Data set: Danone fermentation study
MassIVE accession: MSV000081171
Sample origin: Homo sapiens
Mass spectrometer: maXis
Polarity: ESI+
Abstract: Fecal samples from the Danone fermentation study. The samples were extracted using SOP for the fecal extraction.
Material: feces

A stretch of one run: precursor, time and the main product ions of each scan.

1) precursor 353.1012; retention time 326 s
353.099 724
351.309 32
351.261 22
335.332 27
335.268 21
261.221 128
243.205 20
234.083 155
233.078 999
194.895 20
173.134 38
149.059 35
149.009 22
143.008 27
133.099 28
131.094 21
117.071 27
95.084 38
93.069 30
91.053 28

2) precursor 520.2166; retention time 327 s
518.393 111
518.351 37
518.306 66
517.389 67
517.247 43
362.193 39
342.106 35
340.215 49
338.129 43
337.127 53
293.101 179
194.084 41
193.086 81
185.075 74
184.072 731
177.162 38
155.108 38
151.074 39
150.061 70
149.059 999
109.099 65
105.031 127

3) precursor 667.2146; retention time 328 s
665.510 28
665.439 20
391.232 40
373.228 133
355.215 81
354.105 25
353.096 150
340.251 27
339.250 124
339.111 28
338.109 190
337.239 46
337.205 36
337.104 999
233.078 57

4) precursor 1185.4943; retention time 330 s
1185.493 999
1181.565 29
1127.485 48
1126.481 102
1125.480 125
1066.459 42
1065.452 122
1006.448 45
1005.429 50
946.405 37
945.401 39
885.380 33
825.362 62
765.332 28
623.325 30
564.311 38
503.277 31
443.261 70
217.102 42
187.112 32
183.115 28
167.085 42

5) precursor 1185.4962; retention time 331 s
1185.501 999
1127.476 69
1126.472 67
1125.464 102
1066.443 31
1065.455 143
1007.437 26
1006.429 35
1005.446 59
946.419 33
945.398 35
885.386 34
825.374 37
765.355 25
705.332 30
647.301 24
623.328 27
564.308 28
563.303 26
503.269 25
383.235 27
179.091 31

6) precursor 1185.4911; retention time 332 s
1185.494 999
1181.527 36
1126.479 70
1125.469 94
1066.455 54
1065.443 111
1006.418 39
1005.447 96
945.416 86
885.377 33
825.374 56
765.341 35
624.327 32
503.287 33
383.246 45
306.279 34
213.130 30
193.101 32
179.088 64
177.090 29
171.120 29
165.070 30

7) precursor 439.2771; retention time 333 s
439.280 999
437.339 36
423.323 111
421.256 31
367.183 52
352.240 98
304.076 34
290.239 25
237.049 35
235.036 36
203.183 35
198.999 40
191.176 31
180.988 72
163.073 29
162.977 60
159.120 25
155.007 28
135.116 54
131.084 50
128.029 41
101.057 27

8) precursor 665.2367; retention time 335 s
353.117 24
352.123 217
351.119 999
338.110 53
337.105 484

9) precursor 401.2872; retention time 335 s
401.286 999
399.272 13
382.294 9
365.433 18
359.141 10
346.154 13
345.144 31
343.228 9
335.173 9
327.181 13
247.176 9
209.167 9
203.145 14
191.070 11
189.036 11
179.110 16
157.006 9
149.062 19
138.045 10
135.065 13
119.084 9
115.076 11

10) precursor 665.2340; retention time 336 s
353.126 45
352.123 192
351.121 999
338.106 152
337.105 688

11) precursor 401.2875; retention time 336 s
401.288 999
399.288 45
399.074 18
391.179 13
385.314 17
384.316 24
384.280 14
347.897 13
345.145 49
335.187 13
289.088 18
272.134 16
271.078 29
255.187 18
235.046 14
232.240 18
221.101 13
191.103 18
161.104 14
149.061 17
137.096 15
120.062 14

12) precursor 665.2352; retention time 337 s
353.125 31
352.124 200
351.120 999
339.113 21
338.108 144
337.104 797
335.127 28

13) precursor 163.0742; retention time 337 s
163.075 999
139.052 34
119.051 134
105.034 339

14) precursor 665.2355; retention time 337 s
663.432 41
353.122 32
352.124 184
351.120 999
339.110 27
338.108 148
337.105 802
335.125 23

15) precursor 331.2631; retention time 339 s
331.263 110
268.272 22
235.172 43
233.231 22
221.152 22
175.116 21
171.016 27
164.077 23
163.075 58
150.064 170
149.058 999
137.132 28
135.114 30
109.100 25
105.033 96
91.053 26
81.068 29

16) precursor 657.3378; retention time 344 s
655.402 29
654.368 53
579.407 33
563.346 29
542.162 30
365.140 30
353.228 28
351.201 31
345.232 40
345.178 114
344.233 177
343.224 999
338.104 193
337.233 48
337.105 557
335.215 36
331.284 40
331.151 67
303.233 50
277.181 32
252.156 39
133.087 32

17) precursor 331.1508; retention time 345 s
331.152 820
279.224 26
275.268 21
229.121 21
150.063 77
149.059 999
105.033 49

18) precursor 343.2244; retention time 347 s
343.223 999
164.078 84
163.074 754
106.038 22
105.033 167

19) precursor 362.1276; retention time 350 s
362.128 111
164.079 182
163.075 999
105.032 254

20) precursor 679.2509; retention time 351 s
676.901 35
676.401 34
366.138 150
365.136 648
339.110 28
338.107 162
337.104 999
335.223 21

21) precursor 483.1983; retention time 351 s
483.198 999
481.303 123
481.218 110
480.307 142
480.195 71
469.265 48
419.254 42
394.209 44
362.109 49
339.286 230
313.276 166
309.300 44
277.011 43
273.103 65
256.137 47
233.077 77
206.092 48
192.125 38
162.103 41
155.086 40
149.061 60
95.083 38

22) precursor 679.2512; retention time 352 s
366.140 154
365.136 719
338.108 198
337.104 999

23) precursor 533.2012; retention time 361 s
521.146 51
504.142 49
503.137 173
400.113 21
399.112 83
364.124 27
363.132 116
362.128 999
301.109 50
215.023 33
197.012 49
179.001 31
164.077 25
163.075 183
105.032 94

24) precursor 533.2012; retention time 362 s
521.147 52
504.141 47
503.136 112
399.111 78
381.100 23
364.124 24
363.131 120
362.127 999
301.109 36
215.023 32
197.011 33
179.000 22
163.075 144
105.032 83

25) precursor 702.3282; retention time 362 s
366.140 33
365.136 999
360.180 21
344.158 23
343.154 100
164.078 41
163.075 379

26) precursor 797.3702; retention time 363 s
795.472 47
794.981 51
794.481 158
793.976 236
793.475 223
457.234 32
456.230 197
455.225 999
454.312 24
453.322 55
433.246 26
399.166 22
366.139 117
365.136 605
362.122 24
271.162 23
265.167 22
133.085 50
89.062 33

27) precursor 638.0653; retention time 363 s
638.058 617
636.408 159
636.073 175
367.141 133
366.138 493
365.136 999
335.258 152
291.232 162
254.146 131
247.206 262
221.142 166
210.118 142
199.126 133
177.112 333
166.091 135
163.073 180
155.096 167
133.085 619
127.148 129
102.067 225
89.059 559
87.042 190

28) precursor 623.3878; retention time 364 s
623.381 999
621.729 212
621.399 267
617.706 192
617.372 257
366.139 228
365.136 824
333.216 161
311.202 147
291.230 153
247.208 259
232.130 165
221.139 256
210.116 284
177.112 537
166.090 222
165.091 154
144.077 261
133.085 835
131.069 159
89.058 685
85.100 279

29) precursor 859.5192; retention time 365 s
859.517 999
857.539 469
857.036 516
856.514 36
855.561 29
849.033 36
848.515 31
816.463 38
451.224 28
407.202 23
335.260 25
291.232 50
247.204 57
221.138 27
177.111 65
166.090 24
144.076 21
133.085 99
121.061 21
89.058 71
87.043 35
85.099 22

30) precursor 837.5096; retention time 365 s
837.502 999
835.527 333
835.023 342
834.485 32
834.052 26
833.553 24
794.453 27
495.248 20
451.230 29
363.174 18
291.228 56
265.163 21
248.208 20
247.202 58
221.139 31
177.112 61
166.088 27
144.077 31
133.086 93
124.082 21
89.059 56
87.043 18

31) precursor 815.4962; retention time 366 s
815.491 999
813.514 507
813.011 462
812.484 30
811.539 29
805.001 33
804.492 24
772.435 34
495.256 25
451.230 44
407.206 36
291.231 32
247.205 32
221.138 30
177.113 87
175.096 39
144.075 33
133.085 146
121.063 30
89.058 101
87.043 37
85.098 24

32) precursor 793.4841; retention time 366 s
793.477 999
791.501 432
790.997 407
790.467 26
789.525 27
782.985 30
782.493 30
750.421 29
451.231 38
407.205 33
335.254 24
291.232 36
265.164 28
247.204 69
243.152 25
221.137 31
177.111 74
144.078 24
133.085 139
121.065 28
89.059 96
87.042 26

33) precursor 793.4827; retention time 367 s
793.476 999
791.499 542
790.997 586
790.467 41
790.019 27
789.527 23
782.982 24
782.484 29
451.228 19
309.188 26
291.230 48
265.163 27
247.205 49
243.151 24
221.138 58
177.111 87
175.095 35
133.085 130
131.069 23
89.058 94
87.042 27
85.099 26

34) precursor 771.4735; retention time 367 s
771.463 999
769.485 447
768.986 558
767.513 26
760.972 33
760.473 33
495.257 24
451.233 32
407.204 40
291.232 78
265.164 31
247.205 69
221.140 62
199.125 24
177.111 98
165.090 23
144.076 23
133.085 152
121.064 30
89.059 152
87.043 35
85.099 30

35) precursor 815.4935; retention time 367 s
815.490 999
813.512 516
813.011 495
812.478 33
812.039 21
811.539 27
805.009 27
639.360 21
495.257 21
451.231 24
407.202 29
292.233 19
291.231 56
247.204 69
221.138 26
177.111 56
175.097 20
144.077 39
133.084 106
89.059 65
87.044 21
85.099 23

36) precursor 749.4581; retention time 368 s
749.449 999
747.472 474
746.971 583
746.437 29
746.004 21
738.957 44
738.458 46
309.190 22
291.230 56
265.164 33
247.205 54
243.151 37
221.138 65
199.123 37
177.111 111
175.096 25
166.090 22
133.084 175
131.068 22
121.063 23
89.058 115
87.042 34

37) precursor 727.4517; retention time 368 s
725.459 754
724.958 999
724.428 77
716.948 69
716.448 73
451.227 51
407.205 45
291.231 125
265.166 67
247.205 116
243.151 61
221.139 128
199.124 67
177.111 194
175.095 52
165.090 55
155.098 54
133.085 308
131.070 46
121.063 70
89.058 230
87.042 79

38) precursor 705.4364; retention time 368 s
703.446 783
702.944 999
702.413 78
695.432 46
694.941 77
694.431 117
365.137 136
359.294 65
291.231 128
265.163 98
247.204 75
243.151 83
221.138 184
199.126 93
177.112 225
175.095 49
165.091 51
133.085 314
121.063 68
89.058 237
87.043 42
85.100 67

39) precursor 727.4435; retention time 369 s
727.437 999
725.459 353
724.958 514
724.432 34
716.948 35
716.445 34
451.229 23
407.204 25
291.230 36
247.205 48
243.152 26
221.139 50
199.124 25
177.111 78
175.095 17
165.090 18
144.075 21
133.085 131
121.063 29
89.058 108
87.042 25
85.100 22

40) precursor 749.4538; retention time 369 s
749.449 999
747.473 350
746.972 491
746.442 32
738.454 35
360.296 87
359.294 613
341.282 66
323.275 43
291.231 40
263.200 30
247.205 46
221.139 42
195.139 33
177.164 41
177.112 64
163.146 39
149.132 57
135.115 48
133.085 126
121.064 31
89.058 93

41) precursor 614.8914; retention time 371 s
614.892 999
612.916 99
612.412 121
607.380 56
606.879 125
606.378 211
604.402 57
603.899 106
543.311 71
291.230 106
247.205 98
232.130 54
221.137 126
210.116 48
199.125 67
177.111 196
165.090 75
133.085 308
121.064 66
89.059 249
87.042 55
85.100 64

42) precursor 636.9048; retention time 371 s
636.905 999
634.931 153
634.423 158
628.897 116
628.391 188
626.415 71
625.915 84
451.229 73
407.204 78
337.103 83
291.231 168
247.206 183
243.150 71
221.138 150
177.111 182
165.088 86
144.077 77
133.085 472
121.062 132
89.058 376
87.042 76
85.099 93

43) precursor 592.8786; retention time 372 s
592.878 999
590.906 165
590.402 117
585.372 86
584.869 206
584.365 387
582.390 105
581.891 130
521.795 74
521.295 124
291.230 129
247.205 111
221.137 162
199.125 96
177.111 184
166.089 74
165.091 67
133.085 448
121.063 96
89.058 324
87.043 70
85.100 105

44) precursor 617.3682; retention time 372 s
617.371 999
615.394 179
614.894 238
614.361 52
607.372 21
606.879 46
606.377 64
543.305 22
337.104 21
319.223 24
291.232 46
247.207 32
232.131 28
221.138 32
199.125 23
177.111 69
165.088 24
155.098 19
133.084 97
121.063 36
89.058 92
85.100 33

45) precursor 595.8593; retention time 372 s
595.859 999
593.881 109
593.382 166
592.878 310
592.352 50
584.866 67
584.366 96
521.297 35
451.226 39
291.232 57
254.145 36
247.203 41
243.148 33
232.130 35
221.137 71
210.117 30
199.125 31
177.111 120
166.090 34
133.085 198
89.059 143
85.099 38

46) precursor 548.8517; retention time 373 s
548.854 999
546.873 134
540.838 245
540.341 630
477.765 132
477.271 301
311.201 113
291.232 231
254.142 144
247.207 252
232.129 121
221.136 194
199.126 189
177.111 452
165.089 179
163.075 107
155.100 121
133.085 792
127.146 132
121.063 229
89.058 416
85.100 257

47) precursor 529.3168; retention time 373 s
529.317 999
527.339 73
526.838 83
526.310 54
518.829 36
518.327 56
455.763 25
455.261 28
291.232 49
254.140 33
247.206 39
233.078 25
232.130 25
221.137 55
199.126 35
177.113 127
165.089 34
133.085 151
127.149 35
121.063 54
89.058 84
85.100 52

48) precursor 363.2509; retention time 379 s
363.249 999
348.192 26
329.176 25
327.289 26
312.683 26
306.046 39
274.152 23
266.266 24
243.219 25
243.106 26
195.922 31
195.121 52
177.016 40
166.162 28
163.076 43
149.022 35
133.087 27
124.086 25
113.131 28
99.116 21
99.039 25
89.059 52

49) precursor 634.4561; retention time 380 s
632.392 67
631.453 34
631.403 35
618.427 28
617.424 156
365.131 34
341.206 32
340.118 31
339.120 31
338.110 197
337.105 999
320.223 28
319.224 57
291.227 57
271.152 45
247.203 136
221.133 30
177.111 32
147.082 38
133.085 131
103.039 36
89.058 83

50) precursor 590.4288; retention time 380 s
590.426 999
588.425 130
588.341 119
584.362 107
581.879 100
574.400 193
573.398 399
319.224 81
291.233 165
247.203 140
221.140 112
199.131 77
191.106 102
177.112 182
165.083 79
149.094 128
133.086 453
122.067 87
121.062 102
89.058 258
87.042 112
85.097 81

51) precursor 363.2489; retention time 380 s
363.248 999
361.255 69
323.895 55
320.892 55
247.237 62
247.134 69
243.098 90
239.146 52
226.133 55
212.109 59
206.089 59
195.114 74
194.105 69
178.124 85
177.044 71
163.074 211
157.067 59
151.117 57
106.072 66
105.034 83
89.057 64
81.069 50

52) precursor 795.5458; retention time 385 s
795.545 999
793.606 11
793.520 20
793.453 12
792.590 22
792.493 9
791.597 33
496.334 5
495.313 9
494.241 14
493.293 5
493.241 23
482.329 5
453.290 6
177.111 8
155.009 11
134.085 7
133.087 6

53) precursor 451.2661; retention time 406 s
451.268 999
449.335 16
449.252 30
448.797 15
448.227 16
437.338 23
435.374 23
435.341 19
395.198 16
284.065 19
271.260 24
235.104 14
229.156 14
191.107 14
189.175 16
188.103 16
177.114 18
166.090 26
163.152 15
124.079 15
97.067 15
95.087 21

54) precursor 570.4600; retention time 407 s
570.457 999
554.435 120
553.430 472
553.369 21
465.376 16
444.350 44
372.225 20
371.226 86
355.264 15
315.292 32
309.207 15
283.177 22
265.162 24
221.141 16
183.211 47
177.111 127
176.100 16
133.085 351
127.145 17
117.089 18
89.058 219
85.099 41

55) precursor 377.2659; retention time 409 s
377.265 999
333.302 20
315.288 21
271.261 40
227.228 14
197.127 14
196.126 63
195.122 559
183.210 44
177.112 108
151.094 23
141.162 20
134.090 20
133.085 274
127.147 15
111.115 14
107.068 35
99.116 29
97.098 18
90.061 16
89.058 326
85.100 54

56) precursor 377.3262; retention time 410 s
377.326 537
374.793 22
357.275 21
271.267 30
196.127 75
195.122 999
195.073 29
177.113 137
175.094 23
151.093 46
134.085 23
133.086 235
127.145 58
114.143 25
113.129 39
109.098 30
107.071 34
99.115 71
98.984 29
89.058 594
85.099 102

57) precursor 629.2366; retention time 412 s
629.235 999
627.413 18
627.377 18
627.324 24
626.434 27
626.364 24
626.332 30
626.263 19
612.474 29
611.475 46
507.193 36
410.128 39
409.126 192
338.112 17
337.113 34
325.202 37
311.245 30
287.084 46
261.110 184
177.116 19
133.089 46
89.058 33

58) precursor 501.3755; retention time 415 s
501.375 999
499.374 423
499.231 24
498.297 26
497.263 15
459.313 13
455.341 14
442.204 13
371.082 13
359.297 13
309.267 13
299.170 14
201.127 16
175.127 21
157.119 13
146.113 13
145.099 16
127.149 19
122.103 13
121.048 13
117.089 15
91.054 20

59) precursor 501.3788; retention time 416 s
501.377 999
499.374 211
498.813 12
498.360 23
497.240 12
485.274 13
454.126 13
443.189 12
440.178 12
353.097 13
332.259 14
233.122 17
232.099 14
223.164 12
215.176 14
213.084 17
185.096 16
164.078 16
155.100 12
149.013 14
123.115 14
87.044 14

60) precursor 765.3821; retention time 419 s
763.544 31
763.488 51
699.552 32
571.147 24
531.396 21
453.272 33
452.268 205
451.265 999
451.089 29
420.252 28
395.214 32
380.198 27
349.193 26
343.055 22
338.105 53
337.105 108
337.066 23
306.314 22
187.916 21
179.065 33
157.108 20
153.092 24
